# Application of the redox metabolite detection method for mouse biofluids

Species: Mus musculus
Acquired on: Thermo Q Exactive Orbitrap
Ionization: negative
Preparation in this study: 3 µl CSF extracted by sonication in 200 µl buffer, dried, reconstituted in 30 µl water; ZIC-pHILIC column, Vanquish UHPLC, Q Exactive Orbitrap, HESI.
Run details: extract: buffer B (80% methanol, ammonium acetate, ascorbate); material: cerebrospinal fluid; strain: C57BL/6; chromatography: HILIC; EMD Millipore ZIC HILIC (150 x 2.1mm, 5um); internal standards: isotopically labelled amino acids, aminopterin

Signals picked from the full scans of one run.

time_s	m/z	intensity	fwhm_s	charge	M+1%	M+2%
187	212.836	5.1e4	12	-	-	-
187	221.802	4.8e4	11	-	-	-
187	127.898	3.2e4	14	-	-	-
187	375.059	2.5e4	11	-	-	-
187	238.037	2.2e4	8	-	-	-
188	243.016	1.8e5	21	-	-	-
188	271.011	1.6e5	15	-	-	-
188	132.930	1.3e5	17	-	-	-
188	289.021	1.0e5	12	-	-	-
188	297.074	7.7e4	17	1	21	-
188	175.045	7.1e4	15	-	-	-
188	125.901	5.7e4	15	-	-	-
188	214.834	5.1e4	14	-	-	-
188	134.866	4.5e4	15	-	-	-
188	220.148	3.7e4	18	-	-	-
188	304.080	3.2e4	8	-	-	-
188	167.047	3.2e4	18	-	-	-
188	142.999	2.9e4	15	-	-	-
188	159.014	2.9e4	15	-	-	-
188	419.066	2.4e4	9	-	-	-
188	126.039	2.3e4	15	-	-	-
188	189.052	2.2e4	9	-	-	-
188	213.018	2.1e4	24	-	-	-
190	316.071	9.2e4	32	-	-	-
190	173.010	6.1e4	24	-	-	-
190	166.999	5.6e4	15	-	-	-
190	263.066	2.5e4	11	-	-	-
190	170.083	2.4e4	11	-	-	-
190	130.051	2.1e4	17	-	-	-
191	117.020	1.5e5	8	-	-	-
191	147.031	1.2e5	14	-	-	-
191	299.999	6.0e4	15	-	-	-
191	127.041	2.7e4	26	-	-	-
191	268.238	2.3e4	6	-	-	-
191	130.023	2.3e4	8	-	-	-
191	183.042	2.1e4	14	-	-	-
193	165.020	1.9e5	9	-	-	-
193	130.999	1.2e5	12	-	-	-
193	283.059	1.1e5	15	1	13	-
193	121.041	1.1e5	15	-	-	-
